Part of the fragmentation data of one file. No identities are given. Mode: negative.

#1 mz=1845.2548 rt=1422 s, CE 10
506.3246 : 123
507.3277 : 14
566.3455 : 999
567.3492 : 133
802.5597 : 82
803.5626 : 20

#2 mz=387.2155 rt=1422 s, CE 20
175.1495 : 87
219.1393 : 224
257.2277 : 147
301.2175 : 387
302.2211 : 58
319.2279 : 999
320.2313 : 164
341.2098 : 434
342.2129 : 75
387.2160 : 166

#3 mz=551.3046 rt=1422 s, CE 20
89.0251 : 120
168.0433 : 27
171.1033 : 64
187.0978 : 19
255.2334 : 108
327.2331 : 33
355.2640 : 19
452.2781 : 436
480.3097 : 29
551.3046 : 999

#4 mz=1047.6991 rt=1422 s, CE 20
281.2493 : 70
464.3150 : 215
465.3182 : 209
466.3304 : 641
467.3337 : 62
506.3254 : 999
507.3288 : 301
508.3315 : 54
526.3511 : 105
566.3465 : 112

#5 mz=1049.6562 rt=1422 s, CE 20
196.0379 : 34
281.2493 : 73
331.2645 : 400
332.2677 : 56
478.2935 : 273
479.2976 : 31
506.3243 : 29
528.2651 : 68
528.3088 : 999
529.3114 : 164

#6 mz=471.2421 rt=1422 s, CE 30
96.9603 : 38
471.2416 : 999

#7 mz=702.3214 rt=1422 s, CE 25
78.9589 : 25
89.0242 : 24
112.9855 : 999
152.9953 : 17
168.0428 : 86
180.9729 : 57
255.2327 : 57
281.2487 : 44
283.2641 : 29
506.3245 : 17

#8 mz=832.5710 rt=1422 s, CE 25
113.0968 : 43
185.1180 : 30
279.2326 : 27
281.2484 : 250
282.2518 : 27
293.2119 : 999
294.2154 : 95
311.1684 : 65
311.2224 : 98
506.3247 : 94

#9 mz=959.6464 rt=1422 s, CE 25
152.9953 : 92
196.0376 : 113
281.2482 : 271
282.2514 : 62
436.2828 : 999
437.2864 : 935
438.2976 : 866
439.3017 : 87
478.2931 : 220
479.2970 : 63

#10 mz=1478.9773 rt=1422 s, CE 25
196.0379 : 33
281.2484 : 64
436.2829 : 999
437.2865 : 236
478.2935 : 109
479.2975 : 27

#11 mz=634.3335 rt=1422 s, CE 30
68.9955 : 77
112.9852 : 999
152.9952 : 44
167.1069 : 20
171.1020 : 18
277.1440 : 71
281.2483 : 50
283.2635 : 23
313.2377 : 49
319.2273 : 24

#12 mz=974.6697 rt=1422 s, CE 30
255.2328 : 12
269.2487 : 16
281.2491 : 124
282.2525 : 29
417.3016 : 14
435.3118 : 140
436.3157 : 18
453.3222 : 999
454.3258 : 158
506.3255 : 15

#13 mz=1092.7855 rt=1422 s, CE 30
249.2237 : 98
267.2344 : 50
279.2343 : 85
293.2137 : 120
311.2239 : 999
312.2269 : 90
319.2288 : 29
333.2061 : 60
334.2097 : 36
335.2246 : 111

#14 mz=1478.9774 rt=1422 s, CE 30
78.9589 : 23
140.0115 : 31
196.0378 : 138
239.2378 : 29
281.2484 : 138
375.2306 : 23
391.3218 : 16
436.2828 : 999
437.2863 : 111
478.2930 : 51

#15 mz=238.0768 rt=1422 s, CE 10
223.0277 : 9
238.0768 : 999

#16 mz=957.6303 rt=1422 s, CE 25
140.0120 : 10
152.9960 : 13
196.0382 : 59
281.2487 : 43
436.2829 : 999
437.2865 : 112
478.2935 : 34

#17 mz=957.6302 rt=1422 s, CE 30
78.9594 : 35
140.0121 : 61
152.9960 : 34
196.0382 : 223
239.2382 : 50
281.2486 : 86
375.2305 : 34
436.2829 : 999
437.2865 : 113
478.2936 : 11

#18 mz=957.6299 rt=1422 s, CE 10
435.3104 : 12
436.2826 : 999
437.2863 : 107
478.2930 : 59
957.6294 : 37

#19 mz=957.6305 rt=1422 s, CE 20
281.2486 : 12
435.3107 : 10
436.2830 : 999
437.2867 : 107
478.2935 : 52

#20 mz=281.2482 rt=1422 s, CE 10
281.2480 : 999

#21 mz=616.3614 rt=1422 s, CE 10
331.2640 : 16
556.3398 : 999
557.3429 : 182
616.3604 : 903

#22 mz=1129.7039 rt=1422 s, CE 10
112.9855 : 17
506.3246 : 227
507.3282 : 31
549.2827 : 32
608.3560 : 999
609.3594 : 166

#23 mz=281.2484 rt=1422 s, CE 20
281.2483 : 999

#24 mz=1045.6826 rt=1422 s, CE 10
192.9277 : 11
436.2830 : 110
464.3140 : 150
506.3247 : 134
523.3635 : 12
524.3352 : 999
525.3388 : 135
566.3457 : 858
567.3491 : 141

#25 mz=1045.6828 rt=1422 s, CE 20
192.9276 : 29
281.2485 : 72
436.2830 : 185
464.3142 : 999
465.3178 : 123
506.3247 : 904
507.3281 : 128
523.3641 : 17
524.3342 : 84
566.3451 : 65

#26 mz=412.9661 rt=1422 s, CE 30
118.9925 : 142
168.9892 : 999
169.9926 : 24
196.9841 : 12
218.9860 : 206
368.9763 : 44
386.2125 : 11

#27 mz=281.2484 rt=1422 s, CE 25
281.2483 : 999

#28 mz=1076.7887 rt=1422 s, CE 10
301.2165 : 31
319.2272 : 999
320.2306 : 83
742.5380 : 41
1076.7885 : 18

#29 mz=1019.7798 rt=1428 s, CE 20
179.1075 : 31
257.2272 : 22
301.2171 : 75
319.2276 : 999
320.2310 : 101
498.2892 : 83
685.5283 : 167
686.5314 : 36

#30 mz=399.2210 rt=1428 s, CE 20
399.2207 : 999

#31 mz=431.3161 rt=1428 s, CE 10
431.3157 : 999

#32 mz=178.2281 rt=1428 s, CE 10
59.0137 : 45
89.0241 : 72
134.0610 : 999
161.0451 : 26

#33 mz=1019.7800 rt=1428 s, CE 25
168.0428 : 52
179.1075 : 83
208.1102 : 21
257.2273 : 56
301.2169 : 96
319.2276 : 999
320.2310 : 103
498.2891 : 82
685.5283 : 188
686.5321 : 40

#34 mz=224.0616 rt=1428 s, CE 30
78.9590 : 40
96.9601 : 999
98.9559 : 26
126.9049 : 19
224.0615 : 595

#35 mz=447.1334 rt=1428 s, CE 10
303.2323 : 8
447.1332 : 999

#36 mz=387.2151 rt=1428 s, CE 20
179.1076 : 113
190.0608 : 36
230.0923 : 346
257.2273 : 52
301.2170 : 107
319.2276 : 999
320.2311 : 150
341.2095 : 168
343.2272 : 51
387.2156 : 326

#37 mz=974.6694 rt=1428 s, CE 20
281.2489 : 12
453.3220 : 999
454.3255 : 150
506.3244 : 34

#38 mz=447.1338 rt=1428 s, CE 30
78.9589 : 6
447.1336 : 999

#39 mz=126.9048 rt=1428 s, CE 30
126.9047 : 999

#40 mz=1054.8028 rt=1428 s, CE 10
174.9551 : 11
242.9424 : 29
297.1522 : 73
297.2424 : 999
298.2459 : 42
742.5361 : 66
1054.8083 : 12

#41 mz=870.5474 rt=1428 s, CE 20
112.9864 : 999
113.9897 : 11

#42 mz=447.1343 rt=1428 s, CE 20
446.2959 : 32
447.1341 : 999
447.3058 : 23
447.3471 : 43

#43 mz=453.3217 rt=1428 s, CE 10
452.2766 : 12
452.3096 : 13
453.3212 : 999

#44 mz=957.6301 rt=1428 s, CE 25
140.0120 : 38
196.0385 : 150
197.0415 : 26
281.2489 : 262
436.2832 : 916
437.2867 : 999
438.2967 : 791
439.3016 : 77
478.2933 : 190
479.2980 : 25

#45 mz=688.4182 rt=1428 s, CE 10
166.9233 : 24
167.0012 : 21
201.1123 : 17
279.2324 : 61
629.3457 : 28
688.4184 : 999

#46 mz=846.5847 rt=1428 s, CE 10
61.9877 : 17
87.0079 : 16
89.0239 : 999
112.9850 : 146
113.9881 : 16
116.9275 : 12
325.1828 : 42
325.2369 : 71
742.5373 : 75
846.5839 : 884

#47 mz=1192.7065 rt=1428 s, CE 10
367.1585 : 113
435.1456 : 999
435.2524 : 11
435.3111 : 14
436.1490 : 77

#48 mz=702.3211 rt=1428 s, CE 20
112.9865 : 999
113.9899 : 11
180.9738 : 136
255.2332 : 19
506.3250 : 13

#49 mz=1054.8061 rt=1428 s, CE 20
255.2346 : 34
279.2344 : 107
297.1545 : 77
297.2449 : 999
298.2484 : 47
742.5398 : 30

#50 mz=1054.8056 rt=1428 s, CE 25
183.1407 : 31
255.2345 : 78
279.2344 : 266
280.2378 : 12
297.1547 : 67
297.2450 : 999
298.2484 : 44
742.5391 : 11

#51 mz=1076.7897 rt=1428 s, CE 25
179.1074 : 49
255.2328 : 103
257.2272 : 53
279.2327 : 330
281.2482 : 49
301.2170 : 77
319.2276 : 999
320.2310 : 80
494.3247 : 70
506.3250 : 73

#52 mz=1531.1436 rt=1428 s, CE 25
112.9853 : 18
168.0430 : 65
279.2328 : 344
280.2362 : 41
281.2480 : 33
283.2643 : 114
508.3406 : 19
685.5278 : 999
686.5313 : 202
770.5678 : 49

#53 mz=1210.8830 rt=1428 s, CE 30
143.0709 : 12
255.2329 : 17
279.2327 : 43
281.2482 : 11
391.3212 : 11
409.3319 : 22
435.3111 : 155
436.3144 : 22
453.3216 : 999
454.3252 : 142

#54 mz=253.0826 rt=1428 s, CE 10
253.0825 : 999

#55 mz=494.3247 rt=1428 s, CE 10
269.2482 : 26
494.3242 : 999

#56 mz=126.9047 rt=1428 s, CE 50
126.9047 : 999

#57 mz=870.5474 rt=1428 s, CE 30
68.9964 : 19
89.0251 : 44
112.9862 : 999
168.0436 : 23
255.2334 : 22
279.2334 : 78
281.2491 : 18
303.2332 : 43
304.2366 : 22
305.2495 : 18

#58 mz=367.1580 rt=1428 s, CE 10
367.1577 : 999

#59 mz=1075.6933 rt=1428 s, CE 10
319.2282 : 83
494.3246 : 134
506.3245 : 128
507.3282 : 12
554.3456 : 999
555.3489 : 135
566.3454 : 918
567.3489 : 133

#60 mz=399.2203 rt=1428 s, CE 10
399.2200 : 999

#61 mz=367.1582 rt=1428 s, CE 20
96.9600 : 28
367.1579 : 999

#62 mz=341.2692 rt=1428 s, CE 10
340.2025 : 18
340.2567 : 37
341.1409 : 18
341.1960 : 7
341.2689 : 999

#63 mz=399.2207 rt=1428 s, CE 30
96.9601 : 34
399.2205 : 999

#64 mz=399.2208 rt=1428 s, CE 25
96.9601 : 8
399.2205 : 999

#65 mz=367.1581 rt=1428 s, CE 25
96.9600 : 122
367.1578 : 999

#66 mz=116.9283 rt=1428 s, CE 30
71.0500 : 16
73.0293 : 21
99.9255 : 999
116.9282 : 998

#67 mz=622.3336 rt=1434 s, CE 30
68.9960 : 12
112.9861 : 999
113.9892 : 16
116.9286 : 13
152.9960 : 27
159.0664 : 14
171.1029 : 43
269.2488 : 34
446.2948 : 11
494.3248 : 15

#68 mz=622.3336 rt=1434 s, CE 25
112.9860 : 999
113.9893 : 13
116.9288 : 14
152.9961 : 21
171.1029 : 35
494.3248 : 18

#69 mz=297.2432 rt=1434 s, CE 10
296.2311 : 24
297.0466 : 10
297.1532 : 35
297.2063 : 6
297.2430 : 999

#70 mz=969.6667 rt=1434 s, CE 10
319.2266 : 17
409.2364 : 12
462.2981 : 999
463.3016 : 156
464.3092 : 22
969.6663 : 24

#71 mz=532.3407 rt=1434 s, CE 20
200.9546 : 32
224.0693 : 85
242.0798 : 27
307.2642 : 999
308.2676 : 133
366.9399 : 22
532.3403 : 817

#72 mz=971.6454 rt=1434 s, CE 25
140.0116 : 14
196.0381 : 60
462.2984 : 999
463.3020 : 147

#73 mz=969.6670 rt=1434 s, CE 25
78.9587 : 12
140.0112 : 16
152.9955 : 48
196.0377 : 73
462.2982 : 999
463.3014 : 164
464.3104 : 28

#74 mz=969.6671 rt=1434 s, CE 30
78.9592 : 75
140.0119 : 80
152.9959 : 136
196.0381 : 282
265.2536 : 55
401.2458 : 39
462.2987 : 999
463.3020 : 161
464.3108 : 29

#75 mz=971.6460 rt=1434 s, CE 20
462.2985 : 999
463.3020 : 156
464.3095 : 11

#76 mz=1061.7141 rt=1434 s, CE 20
269.2488 : 65
277.1445 : 24
490.3292 : 31
491.3334 : 32
492.3455 : 722
493.3493 : 119
494.3247 : 999
495.3283 : 170
552.3654 : 70
554.3459 : 97

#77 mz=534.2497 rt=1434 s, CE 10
533.3442 : 14
534.2492 : 999

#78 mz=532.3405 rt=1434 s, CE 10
307.2638 : 21
366.9394 : 18
532.3400 : 999

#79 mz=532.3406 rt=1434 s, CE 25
200.9548 : 11
224.0694 : 103
242.0799 : 26
307.2641 : 999
308.2676 : 156
532.3399 : 171

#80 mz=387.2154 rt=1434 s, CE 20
179.1080 : 101
190.0611 : 42
230.0926 : 333
257.2272 : 50
301.2171 : 101
319.1558 : 60
319.2279 : 999
320.2313 : 147
341.2096 : 146
387.2163 : 387

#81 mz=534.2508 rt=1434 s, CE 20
202.9521 : 7
534.2502 : 999

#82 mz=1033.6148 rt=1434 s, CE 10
512.2676 : 999
513.2709 : 140
1033.6139 : 297

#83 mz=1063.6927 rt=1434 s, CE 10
494.3249 : 181
495.3285 : 28
553.3691 : 11
554.3458 : 999
555.3495 : 186

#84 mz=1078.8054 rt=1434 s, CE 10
319.2036 : 11
319.2268 : 46
320.2308 : 22
321.2000 : 12
321.2427 : 999
322.2462 : 74
343.2269 : 12
742.5379 : 71
743.5419 : 15
1078.8035 : 22

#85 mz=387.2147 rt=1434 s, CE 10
230.0916 : 8
319.1543 : 12
319.2273 : 98
320.2308 : 16
341.2093 : 44
342.2126 : 6
387.2145 : 999

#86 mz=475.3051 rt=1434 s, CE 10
474.2893 : 17
474.3330 : 20
475.3043 : 999
475.3393 : 25

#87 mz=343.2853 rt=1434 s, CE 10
342.2730 : 9
343.2849 : 999

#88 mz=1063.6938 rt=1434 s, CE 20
269.2490 : 55
277.1445 : 29
492.3460 : 17
493.3490 : 16
494.3249 : 999
495.3281 : 167
554.3461 : 118
555.3502 : 22

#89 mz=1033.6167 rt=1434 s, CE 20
432.3128 : 22
512.2692 : 999
513.2726 : 160

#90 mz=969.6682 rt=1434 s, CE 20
152.9955 : 17
457.2355 : 11
458.2392 : 15
459.2427 : 13
462.2990 : 999
463.3024 : 172
464.3105 : 31

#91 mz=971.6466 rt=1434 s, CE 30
78.9596 : 36
140.0123 : 72
152.9962 : 21
196.0385 : 244
265.2540 : 52
269.2492 : 12
401.2464 : 35
462.2991 : 999
463.3024 : 159

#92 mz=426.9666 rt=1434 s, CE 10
426.9666 : 999
427.2151 : 70

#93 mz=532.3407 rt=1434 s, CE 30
168.0433 : 13
200.9549 : 13
224.0695 : 111
242.0800 : 24
307.2642 : 999
308.2677 : 131
532.3397 : 29

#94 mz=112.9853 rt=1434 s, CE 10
68.9955 : 999
112.9853 : 628

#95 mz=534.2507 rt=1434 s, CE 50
74.0254 : 41
79.9580 : 12
96.9607 : 999
118.9427 : 62
414.3015 : 25
437.2368 : 35
439.2526 : 21
490.2604 : 17
534.2506 : 185

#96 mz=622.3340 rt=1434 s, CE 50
68.9950 : 73
78.9585 : 364
112.9851 : 999
152.9953 : 274
171.1021 : 280
211.1335 : 72
241.0119 : 99
255.2328 : 76
269.2485 : 183
305.2489 : 83

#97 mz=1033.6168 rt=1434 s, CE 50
74.0262 : 999
75.0296 : 10
79.9588 : 13
96.9615 : 242
388.3231 : 118
389.3262 : 17
432.3127 : 841
433.3163 : 137
512.2695 : 14

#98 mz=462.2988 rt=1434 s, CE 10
462.2986 : 999

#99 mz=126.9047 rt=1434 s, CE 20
83.0498 : 10
126.9047 : 999

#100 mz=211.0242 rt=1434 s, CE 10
193.0136 : 158
194.0169 : 10
211.0242 : 999

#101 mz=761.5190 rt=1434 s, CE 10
112.9848 : 21
113.0239 : 11
319.2270 : 999
320.2304 : 114

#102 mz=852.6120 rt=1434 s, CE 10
343.2272 : 949
343.2837 : 116
344.2306 : 219
345.1316 : 55
345.2429 : 999
346.2459 : 119
409.2348 : 25
492.3450 : 158
493.3482 : 20
494.3242 : 93

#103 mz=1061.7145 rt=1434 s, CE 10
492.3457 : 93
493.3484 : 20
494.3245 : 136
495.3286 : 20
550.3509 : 34
551.3548 : 40
552.3666 : 690
553.3701 : 134
554.3458 : 999
555.3492 : 174

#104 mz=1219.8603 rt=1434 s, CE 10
432.3207 : 11
435.1452 : 13
462.2984 : 999
463.3019 : 142

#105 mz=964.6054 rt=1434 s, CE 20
78.9587 : 26
152.9955 : 369
171.0061 : 19
315.2534 : 16
454.3263 : 13
455.2200 : 11
457.2355 : 999
458.2391 : 157
459.2412 : 17
462.2987 : 29

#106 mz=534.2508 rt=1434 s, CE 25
96.9608 : 6
308.2673 : 6
534.2502 : 999

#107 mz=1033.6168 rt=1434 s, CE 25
96.9616 : 16
432.3129 : 142
433.3162 : 21
512.2692 : 999
513.2727 : 164

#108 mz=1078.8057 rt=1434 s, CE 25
157.0866 : 40
163.1486 : 13
181.1228 : 20
255.2326 : 96
279.2327 : 313
280.2361 : 27
303.2327 : 169
319.2274 : 18
321.2432 : 999
322.2466 : 82

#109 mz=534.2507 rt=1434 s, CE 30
96.9606 : 39
202.9522 : 7
307.2643 : 7
308.2682 : 13
534.2502 : 999

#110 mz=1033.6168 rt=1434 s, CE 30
96.9614 : 72
432.3126 : 685
433.3162 : 105
512.2691 : 999
513.2727 : 164

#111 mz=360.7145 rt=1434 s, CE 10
359.9924 : 5
360.2240 : 21
360.7142 : 999
361.1665 : 21
361.2023 : 19

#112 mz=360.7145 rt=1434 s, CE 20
126.9044 : 26
317.1756 : 13
317.2485 : 13
360.7142 : 999

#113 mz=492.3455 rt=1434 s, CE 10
491.3340 : 16
492.3450 : 999

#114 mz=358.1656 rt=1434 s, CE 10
357.1552 : 28
357.2626 : 21
358.1653 : 999

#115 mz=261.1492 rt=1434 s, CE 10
261.1492 : 999

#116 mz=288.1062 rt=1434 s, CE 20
287.2225 : 18
288.1061 : 999

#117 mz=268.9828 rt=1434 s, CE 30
59.0137 : 28
68.9957 : 32
79.9572 : 17
118.9924 : 999
119.9958 : 16
126.9049 : 105
189.0920 : 39
225.2221 : 10
251.2013 : 14
268.9828 : 160

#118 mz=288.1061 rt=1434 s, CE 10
287.2224 : 29
288.1059 : 999

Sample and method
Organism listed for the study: Homo sapiens
Dataset: Recurrent unidentified spectra of human plasma (consensus spectra)
